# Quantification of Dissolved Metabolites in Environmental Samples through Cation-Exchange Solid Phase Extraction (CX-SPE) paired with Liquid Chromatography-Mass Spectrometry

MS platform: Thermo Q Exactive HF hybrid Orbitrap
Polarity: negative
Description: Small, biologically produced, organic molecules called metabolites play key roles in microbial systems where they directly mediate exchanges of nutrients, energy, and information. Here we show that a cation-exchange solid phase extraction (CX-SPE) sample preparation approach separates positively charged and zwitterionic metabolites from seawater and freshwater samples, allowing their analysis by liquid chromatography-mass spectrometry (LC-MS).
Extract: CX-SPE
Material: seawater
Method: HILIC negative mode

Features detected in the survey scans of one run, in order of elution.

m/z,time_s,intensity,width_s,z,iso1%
204.089,112,1.2e5,7,-,-
146.035,112,1.1e5,18,-,-
76.987,112,1.1e5,16,-,-
152.046,112,1.0e5,11,-,-
169.052,112,9.9e4,17,-,-
207.012,112,9.8e4,6,-,-
98.035,112,9.4e4,12,-,-
117.045,112,8.6e4,6,-,-
229.145,112,8.3e4,13,-,-
155.035,112,8.1e4,10,-,-
109.051,112,7.9e4,14,-,-
176.057,112,7.5e4,9,-,-
230.105,112,7.4e4,10,-,-
127.050,112,7.2e4,19,-,-
139.050,112,7.1e4,10,-,-
239.106,112,7.0e4,11,-,-
164.046,112,6.6e4,10,-,-
99.055,112,6.4e4,17,-,-
229.054,112,6.3e4,8,-,-
300.171,112,5.5e4,6,-,-
240.089,112,5.5e4,5,-,-
151.051,112,5.4e4,8,-,-
178.073,112,5.3e4,10,-,-
100.960,112,5.2e4,7,-,-
200.057,112,5.2e4,9,-,-
242.105,112,4.8e4,9,-,-
281.249,112,4.6e4,10,-,-
215.092,113,2.0e5,7,-,-
216.089,113,1.3e5,7,-,-
225.089,113,1.2e5,7,-,-
156.056,113,1.1e5,13,-,-
243.100,113,8.2e4,9,-,-
152.071,113,8.0e4,16,-,-
386.183,113,4.7e4,8,-,-
178.087,113,4.5e4,5,-,-
182.045,114,2.5e5,8,-,-
185.064,114,1.9e5,6,-,-
228.161,114,1.3e5,7,-,-
189.030,114,9.3e4,8,-,-
189.022,114,8.8e4,6,-,-
208.934,114,8.1e4,6,-,-
229.976,114,6.4e4,9,-,-
61.027,114,6.1e4,6,-,-
271.098,114,5.9e4,12,-,-
181.025,114,5.7e4,6,-,-
184.109,114,5.4e4,13,-,-
119.034,114,5.4e4,8,-,-
138.055,114,5.1e4,5,-,-
104.993,114,5.0e4,8,-,-
233.155,114,4.3e4,10,-,-
191.071,115,2.8e5,18,-,-
68.995,115,1.7e5,5,-,-
179.071,115,1.4e5,15,-,-
165.030,115,1.3e5,8,-,-
164.071,115,9.2e4,11,-,-
188.035,115,9.1e4,6,-,-
213.964,115,8.4e4,5,-,-
173.060,115,6.3e4,7,-,-
127.039,115,6.3e4,5,-,-
239.113,115,5.1e4,9,-,-
96.969,115,4.8e4,13,-,-
126.055,115,4.7e4,4,-,-
215.997,116,1.1e5,6,-,-
123.044,116,8.6e4,7,-,-
277.130,116,7.7e4,7,-,-
122.024,116,7.1e4,9,-,-
235.061,116,5.4e4,6,-,-
87.008,117,2.5e5,212,-,-
211.007,117,1.3e5,6,-,-
71.013,117,8.3e4,68,-,-
179.107,117,4.7e4,6,-,-
155.071,118,1.6e5,8,-,-
175.097,118,1.3e5,5,-,-
227.189,118,8.0e4,5,-,-
269.083,118,7.5e4,6,-,-
99.044,118,6.9e4,15,-,-
140.025,118,5.7e4,5,-,-
172.062,119,3.0e5,4,-,-
96.056,119,2.9e5,7,-,-
162.067,119,2.9e5,6,-,-
123.067,119,2.9e5,7,-,-
65.997,119,2.7e5,9,-,-
121.040,119,2.5e5,3,-,-
108.019,119,2.2e5,6,-,-
154.087,119,2.2e5,36,-,-
161.083,119,2.1e5,6,-,-
160.051,119,2.0e5,5,-,-
237.077,119,1.8e5,8,-,-
111.019,119,1.8e5,9,-,-
184.062,119,1.7e5,12,-,-
107.037,119,1.5e5,6,-,-
160.062,119,1.4e5,12,-,-
94.040,119,1.1e5,5,-,-
125.035,119,1.1e5,18,-,-
158.046,119,1.1e5,25,-,-
228.089,119,1.1e5,4,-,-
92.032,119,1.1e5,16,-,-
84.019,119,1.0e5,5,-,-
164.082,119,1.0e5,4,-,-
95.060,119,8.8e4,6,-,-
185.045,119,8.3e4,14,-,-
125.060,119,6.9e4,17,-,-
146.024,119,2.1e5,7,-,-
227.093,119,1.3e5,40,-,-
117.019,119,9.5e4,23,-,-
715.143,120,3.2e5,4,1,40
306.087,120,3.1e5,6,-,-
134.894,120,2.9e5,6,-,-
148.070,120,2.5e5,7,-,-
306.075,120,2.1e5,6,-,-
114.019,120,2.1e5,6,-,-
67.029,120,2.0e5,7,-,-
227.186,120,1.9e5,6,-,-
282.990,120,1.8e5,5,-,-
149.024,120,1.6e5,6,-,-
189.113,120,1.2e5,5,-,-
473.283,120,1.1e5,13,-,-
167.071,120,8.9e4,7,-,-
129.055,121,2.6e5,7,-,-
214.081,121,2.4e5,6,-,-
148.952,121,2.1e5,294,-,-
388.051,121,1.9e5,6,-,-
260.982,121,1.3e5,8,-,-
142.099,121,1.3e5,12,-,-
61.027,121,1.1e5,10,-,-
296.143,121,9.3e4,13,-,-
224.002,122,2.2e5,6,-,-
180.033,122,2.1e5,6,-,-
251.969,122,2.1e5,8,-,-
64.000,122,1.2e5,9,-,-
224.031,122,1.1e5,4,-,-
260.130,122,9.5e4,12,-,-
235.122,123,1.2e5,8,-,-
199.097,124,2.4e5,10,-,-
193.017,124,1.9e5,5,-,-
61.017,124,1.3e5,16,-,-
252.968,124,1.0e5,8,-,-
61.036,124,9.5e4,19,-,-
112.039,124,9.0e4,22,-,-
139.015,124,8.5e4,9,-,-
289.129,124,7.3e4,5,-,-
172.991,125,2.5e5,6,-,-
185.118,125,1.6e5,9,-,-
181.025,125,1.3e5,8,-,-
215.997,125,1.1e5,3,-,-
186.113,126,3.0e5,7,-,-
131.070,126,2.5e5,8,-,-
171.012,126,1.4e5,6,-,-
76.987,126,6.2e4,8,-,-
228.033,127,2.2e5,6,-,-
214.145,127,1.7e5,8,-,-
133.065,127,1.5e5,10,-,-
304.065,127,1.2e5,7,-,-
129.030,127,5.6e4,8,-,-
211.276,127,4.3e4,9,-,-
168.103,128,2.1e5,5,-,-
89.013,128,1.7e5,5,-,-
203.093,128,1.6e5,15,-,-
69.008,128,1.5e5,8,-,-
201.077,128,1.3e5,19,-,-
165.078,128,8.0e4,9,-,-
191.093,128,7.2e4,5,-,-
104.024,128,6.7e4,6,-,-
219.057,128,6.6e4,8,-,-
151.062,128,6.6e4,8,-,-
79.029,128,6.0e4,8,-,-
155.107,128,4.1e4,5,-,-
196.007,129,2.6e5,5,-,-
396.080,129,1.4e5,6,-,-
358.958,129,8.5e4,6,-,-
392.973,129,8.0e4,4,-,-
203.002,129,6.9e4,4,-,-
107.049,129,6.4e4,13,-,-
185.645,129,6.2e4,5,-,-
200.173,129,5.7e4,8,-,-
239.113,129,5.6e4,174,-,-
184.340,129,5.5e4,5,-,-
215.129,129,4.9e4,10,-,-
181.086,129,4.5e4,17,-,-
61.006,129,4.2e4,7,-,-
196.025,130,1.7e5,8,-,-
136.016,130,1.3e5,6,-,-
167.053,130,1.2e5,14,-,-
336.402,130,8.0e4,6,-,-
121.065,130,5.8e4,8,-,-
84.027,130,5.6e4,9,-,-
224.985,130,5.3e4,8,-,-
120.045,131,1.2e5,7,-,-
151.092,131,1.1e5,6,-,-
137.060,131,9.6e4,9,-,-
235.061,131,8.6e4,8,-,-
98.955,131,8.1e4,7,-,-
141.019,131,6.5e4,6,-,-
238.128,131,6.4e4,48,-,-
61.003,131,5.8e4,7,-,-
167.997,132,3.1e5,6,-,-
211.007,132,1.1e5,7,-,-
122.035,133,2.9e5,4,-,-
175.062,133,2.5e5,4,-,-
144.056,133,2.3e5,5,-,-
